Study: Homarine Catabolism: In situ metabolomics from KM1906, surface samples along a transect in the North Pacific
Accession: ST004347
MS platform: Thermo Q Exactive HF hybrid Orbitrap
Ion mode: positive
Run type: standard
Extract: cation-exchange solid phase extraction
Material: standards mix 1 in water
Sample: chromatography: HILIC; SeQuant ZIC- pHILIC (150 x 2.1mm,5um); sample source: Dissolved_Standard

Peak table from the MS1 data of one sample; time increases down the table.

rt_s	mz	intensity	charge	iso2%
770	469.939	3.8e4	-	-
770	255.002	3.7e4	-	-
770	122.072	3.2e4	-	-
770	353.949	2.2e4	-	-
770	384.403	2.1e4	-	-
770	360.181	1.7e4	-	-
771	198.185	2.4e4	-	-
771	166.050	1.9e4	-	-
771	408.923	1.9e4	-	-
771	209.154	1.9e4	-	-
771	208.127	1.8e4	-	-
771	358.202	1.6e4	-	-
772	75.094	1.9e4	-	-
773	275.928	2.9e4	-	-
773	187.126	2.7e4	-	-
773	124.043	2.5e4	-	-
773	137.082	2.3e4	-	-
773	552.872	2.2e4	-	-
773	300.977	1.8e4	-	-
774	137.984	1.0e5	-	-
774	474.894	4.7e4	-	-
774	356.881	4.2e4	-	-
774	136.950	3.8e4	-	-
774	452.881	3.6e4	-	-
774	335.979	3.5e4	-	-
774	88.022	2.5e4	-	-
774	143.011	2.3e4	-	-
774	131.163	2.3e4	-	-
774	106.972	2.2e4	-	-
774	274.910	3.4e4	-	-
775	120.973	4.1e4	-	-
775	77.039	3.9e4	-	-
775	378.862	2.4e4	-	-
775	274.894	2.4e4	-	-
775	304.900	2.3e4	-	-
775	374.904	1.9e4	-	-
775	479.864	1.8e4	-	-
775	107.086	1.8e4	-	-
776	382.877	3.6e4	-	-
776	399.891	3.4e4	-	-
776	107.967	2.7e4	-	-
776	268.030	2.3e4	-	-
776	384.359	2.2e4	-	-
776	106.051	1.9e4	-	-
776	218.896	1.7e4	-	-
777	203.956	6.0e4	-	-
777	378.902	1.8e4	-	-
777	278.995	1.7e4	-	-
778	162.929	1.0e5	-	-
778	218.936	7.6e4	-	-
778	240.918	4.6e4	-	-
778	186.944	4.6e4	-	-
778	322.910	4.6e4	-	-
778	268.893	4.3e4	-	-
778	280.900	2.9e4	-	-
778	422.870	2.8e4	-	-
778	402.885	2.4e4	-	-
778	335.008	2.2e4	-	-
778	294.973	2.0e4	-	-
779	234.918	9.1e4	-	-
779	96.958	6.1e4	-	-
779	140.959	6.0e4	-	-
779	300.885	5.4e4	-	-
779	478.866	4.2e4	-	-
779	401.888	3.8e4	-	-
779	315.921	2.6e4	-	-
779	375.938	2.5e4	-	-
779	390.964	1.8e4	-	-
779	202.180	1.7e4	-	-
780	220.926	5.0e4	-	-
780	78.956	3.9e4	-	-
781	144.928	1.1e5	-	-
781	137.984	9.7e4	-	-
781	125.108	2.0e4	-	-
781	395.920	1.9e4	-	-
782	195.122	1.8e4	-	-
784	306.939	1.9e4	-	-
785	336.326	4.3e4	-	-
785	230.248	4.0e4	-	-
785	492.324	3.5e4	-	-
785	140.021	2.5e4	-	-
785	316.189	2.3e4	-	-
785	181.123	1.8e4	-	-
786	179.996	2.4e4	-	-
786	105.034	1.8e4	-	-
786	374.940	1.8e4	-	-
786	214.002	1.7e4	-	-
787	146.118	2.5e4	-	-
788	240.967	5.1e4	-	-
788	170.021	4.1e4	-	-
788	255.029	2.8e4	-	-
788	356.978	2.6e4	-	-
788	192.003	2.6e4	-	-
789	73.065	2.0e4	-	-
789	461.005	3.3e4	-	-
789	194.967	2.1e4	-	-
789	564.930	2.0e4	-	-
789	213.985	1.8e4	-	-
790	321.004	3.2e4	-	-
790	439.023	2.1e4	-	-
790	234.950	1.8e4	-	-
790	454.988	1.8e4	-	-
791	334.996	2.5e4	-	-
791	275.977	1.9e4	-	-
791	244.030	1.8e4	-	-
792	207.006	5.2e4	-	-
792	188.032	4.6e4	-	-
792	306.095	3.4e4	-	-
792	413.052	1.8e4	-	-
792	464.971	1.7e4	-	-
793	382.978	9.1e4	-	-
793	261.037	7.4e4	-	-
793	176.962	3.3e4	-	-
793	235.984	2.8e4	-	-
793	482.987	2.8e4	-	-
793	81.034	2.8e4	-	-
793	514.992	2.6e4	-	-
793	475.000	2.4e4	-	-
793	82.053	2.2e4	-	-
793	410.965	2.1e4	-	-
793	471.028	2.0e4	-	-
793	76.076	1.8e4	-	-
793	314.147	1.8e4	-	-
793	260.053	1.6e4	-	-
794	189.016	3.4e4	-	-
794	340.011	3.1e4	-	-
794	298.993	2.9e4	-	-
794	402.978	2.8e4	-	-
794	284.983	2.8e4	-	-
794	565.031	2.7e4	-	-
794	255.996	2.7e4	-	-
794	388.983	2.6e4	-	-
794	543.049	2.5e4	-	-
794	234.134	2.1e4	-	-
794	534.966	1.7e4	-	-
794	521.068	1.6e4	-	-
795	248.983	1.1e5	-	-
795	270.965	5.4e4	-	-
795	206.043	4.8e4	-	-
795	259.123	4.5e4	-	-
795	326.983	4.1e4	-	-
795	493.010	3.2e4	-	-
795	486.953	2.1e4	-	-
795	198.149	2.0e4	-	-
796	271.961	2.7e4	-	-
796	361.993	2.3e4	-	-
796	225.016	2.1e4	-	-
796	366.953	2.0e4	-	-
796	212.001	1.9e4	-	-
797	72.045	3.4e4	-	-
797	304.248	1.8e4	-	-
798	164.930	7.8e4	-	-
798	70.041	1.7e4	-	-
799	212.032	2.3e4	-	-
799	392.949	2.3e4	-	-
799	212.139	1.7e4	-	-
799	234.001	1.7e4	-	-
800	60.058	3.6e4	-	-
801	255.983	2.1e4	-	-
801	153.077	2.0e4	-	-
801	249.979	1.7e4	-	-
802	236.951	9.5e4	-	-
802	292.947	7.6e4	-	-
802	232.980	4.2e4	-	-
803	246.107	4.7e4	-	-
803	291.005	2.6e4	-	-
803	124.041	2.3e4	-	-
803	314.972	2.0e4	-	-
803	492.909	1.7e4	-	-
803	230.943	1.7e4	-	-
804	296.918	2.9e4	-	-
805	414.931	2.4e4	-	-
805	313.027	1.7e4	-	-
807	189.135	7.8e4	-	-
807	310.957	5.8e4	-	-
807	258.933	3.0e4	-	-
807	186.912	2.0e4	-	-
807	106.972	1.8e4	-	-
807	168.946	7.7e4	-	-
807	142.948	5.5e4	-	-
807	314.147	2.2e4	-	-
807	292.909	2.2e4	-	-
807	129.957	1.9e4	-	-
807	314.929	1.9e4	-	-
808	122.007	4.9e4	-	-
808	300.885	4.1e4	-	-
808	316.188	2.3e4	-	-
808	378.863	1.7e4	-	-
808	139.988	1.7e4	-	-
808	228.037	1.7e4	-	-
809	399.891	3.1e4	-	-
809	484.117	2.6e4	-	-
809	275.928	2.0e4	-	-
810	240.918	3.3e4	-	-
811	234.918	6.8e4	-	-
811	268.893	3.0e4	-	-
811	315.921	1.9e4	-	-
811	218.009	1.9e4	-	-
812	200.983	4.7e4	-	-
812	222.965	3.8e4	-	-
812	374.904	1.7e4	-	-
813	294.952	6.4e4	-	-
813	304.900	1.9e4	-	-
813	169.122	1.8e4	-	-
813	280.900	1.8e4	-	-
813	274.894	1.7e4	-	-
814	382.877	3.8e4	-	-
815	102.055	1.7e4	-	-
816	402.884	2.4e4	-	-
817	295.102	2.2e4	-	-
817	274.910	2.0e4	-	-
817	167.107	1.9e4	-	-
817	479.864	1.8e4	-	-
817	165.068	1.8e4	-	-
817	101.060	1.7e4	-	-
818	354.126	2.4e4	-	-
818	395.920	2.3e4	-	-
819	373.041	2.2e4	-	-
819	351.059	2.2e4	-	-
819	318.939	1.9e4	-	-
819	413.051	1.7e4	-	-
820	369.108	3.4e4	-	-
820	166.065	2.6e4	-	-
820	625.217	1.8e4	-	-
820	335.082	1.7e4	-	-
821	370.103	5.4e4	-	-
821	379.058	4.4e4	-	-
822	91.051	1.9e4	-	-
823	397.916	2.0e4	-	-
824	84.058	1.9e4	-	-
824	280.163	1.7e4	-	-
826	396.916	8.0e4	-	-
827	77.039	3.4e4	-	-
829	322.910	4.7e4	-	-
829	427.096	2.7e4	-	-
830	206.941	1.9e4	-	-
831	284.023	5.4e4	-	-
831	321.004	2.2e4	-	-
832	326.983	7.0e4	-	-
832	361.994	2.4e4	-	-
832	226.019	1.8e4	-	-
833	340.011	3.7e4	-	-
833	99.045	2.1e4	-	-
833	320.975	1.9e4	-	-
834	302.993	2.6e4	-	-
835	382.978	1.0e5	-	-
835	207.006	9.5e4	-	-
835	339.015	5.5e4	-	-
835	111.056	5.3e4	-	-
835	77.039	4.2e4	-	-
835	84.056	4.1e4	-	-
835	543.049	3.7e4	-	-
835	107.061	3.3e4	-	-
835	144.081	2.9e4	-	-
835	521.067	2.8e4	-	-
835	148.112	2.7e4	-	-
835	565.031	2.7e4	-	-
835	285.023	2.4e4	-	-
835	126.066	2.4e4	-	-
835	346.028	2.3e4	-	-
835	120.081	2.1e4	-	-
835	96.053	2.0e4	-	-
835	87.067	1.7e4	-	-
836	95.061	1.0e5	-	-
836	97.040	8.8e4	-	-
836	96.045	7.5e4	-	-
836	111.067	7.3e4	-	-
836	96.056	6.8e4	-	-
836	306.095	4.9e4	-	-
836	69.045	4.7e4	-	-
836	120.056	4.4e4	-	-
836	85.051	4.4e4	-	-
836	176.962	2.8e4	-	-
836	97.051	2.6e4	-	-
836	113.046	2.3e4	-	-
836	73.066	2.0e4	-	-
836	73.040	1.8e4	-	-
836	438.974	1.8e4	-	-
836	252.046	1.7e4	-	-
837	298.993	2.2e4	-	-
837	128.107	1.6e4	-	-
838	469.013	4.3e4	-	-
838	149.117	1.8e4	-	-
838	179.064	1.8e4	-	-
838	346.982	1.8e4	-	-
838	135.067	1.8e4	-	-
839	490.995	5.3e4	-	-
839	182.165	3.6e4	-	-
839	447.030	3.6e4	-	-
839	512.977	2.8e4	-	-
839	213.077	2.5e4	-	-
839	369.135	2.2e4	-	-
840	228.027	2.5e4	-	-
840	84.081	2.1e4	-	-
840	84.045	2.0e4	-	-
840	106.066	1.8e4	-	-
840	227.245	1.7e4	-	-
840	127.087	1.7e4	-	-
840	169.122	1.6e4	-	-
841	100.113	1.0e5	-	-
842	372.994	3.4e4	-	-
842	490.893	3.0e4	-	-
842	174.113	2.9e4	-	-
842	308.904	2.1e4	-	-
842	125.082	1.9e4	-	-
842	140.143	1.7e4	-	-
843	287.956	4.3e4	-	-
843	271.978	2.5e4	-	-
843	122.984	2.3e4	-	-
843	468.911	2.1e4	-	-
843	241.004	1.7e4	-	-
843	194.988	1.6e4	-	-
844	438.940	4.4e4	-	-
844	112.087	2.3e4	-	-
844	182.021	2.1e4	-	-
844	473.113	2.1e4	-	-
844	312.956	1.8e4	-	-
844	351.938	1.8e4	-	-
844	146.118	1.8e4	-	-
844	440.905	1.7e4	-	-
845	394.975	4.9e4	-	-
845	272.920	2.3e4	-	-
845	502.879	1.7e4	-	-
845	416.957	7.2e4	-	-
845	307.000	4.2e4	-	-
845	271.991	3.9e4	-	-
845	390.934	3.1e4	-	-
845	458.914	3.0e4	-	-
845	309.938	2.9e4	-	-
845	364.937	2.6e4	-	-
845	291.023	2.3e4	-	-
845	460.922	1.8e4	-	-
846	412.916	3.9e4	-	-
846	246.938	2.9e4	-	-
846	265.974	2.2e4	-	-
846	270.944	2.0e4	-	-
846	334.938	2.0e4	-	-
846	314.921	1.7e4	-	-
846	385.978	1.6e4	-	-
847	274.928	5.7e4	-	-
847	324.077	4.7e4	-	-
847	330.924	4.4e4	-	-
847	89.060	1.8e4	-	-
847	151.097	1.6e4	-	-
848	124.051	3.0e4	-	-
848	277.098	2.2e4	-	-
848	182.027	1.9e4	-	-
848	261.144	1.7e4	-	-
851	134.967	9.2e4	-	-
851	77.039	3.1e4	-	-
851	262.913	1.7e4	-	-
852	231.951	2.1e4	-	-
852	230.917	2.0e4	-	-
852	397.916	2.0e4	-	-
853	350.914	2.2e4	-	-
853	108.081	1.7e4	-	-
854	156.949	9.8e4	-	-
854	284.295	1.8e4	-	-
854	406.909	1.8e4	-	-
854	128.082	1.7e4	-	-
855	196.941	4.1e4	-	-
855	217.007	2.1e4	-	-
855	190.924	1.7e4	-	-
857	232.985	3.0e4	-	-
857	314.147	1.8e4	-	-
858	77.039	3.3e4	-	-
858	205.947	1.8e4	-	-
859	276.898	4.1e4	-	-
859	402.968	2.2e4	-	-
860	420.878	3.2e4	-	-
860	254.916	2.0e4	-	-
860	311.908	1.9e4	-	-
860	338.886	1.7e4	-	-
860	218.975	4.5e4	-	-
860	328.932	4.1e4	-	-
860	498.856	2.9e4	-	-
860	166.917	2.2e4	-	-
860	288.014	1.8e4	-	-
862	77.039	3.8e4	-	-
862	270.885	2.1e4	-	-
863	144.934	2.3e4	-	-
864	183.965	1.1e5	-	-
864	284.870	6.4e4	-	-
864	166.015	4.0e4	-	-
864	342.900	2.2e4	-	-
864	300.928	2.2e4	-	-
864	235.951	2.1e4	-	-
865	338.924	2.9e4	-	-
866	179.010	2.1e4	-	-
866	354.051	2.0e4	-	-
867	133.028	4.6e4	-	-
867	252.977	4.0e4	-	-
867	278.862	2.8e4	-	-
867	340.268	2.2e4	-	-
867	377.882	1.8e4	-	-
868	340.865	3.6e4	-	-
868	244.024	2.8e4	-	-
868	264.884	2.7e4	-	-
868	253.980	2.4e4	-	-
869	186.016	9.5e4	-	-
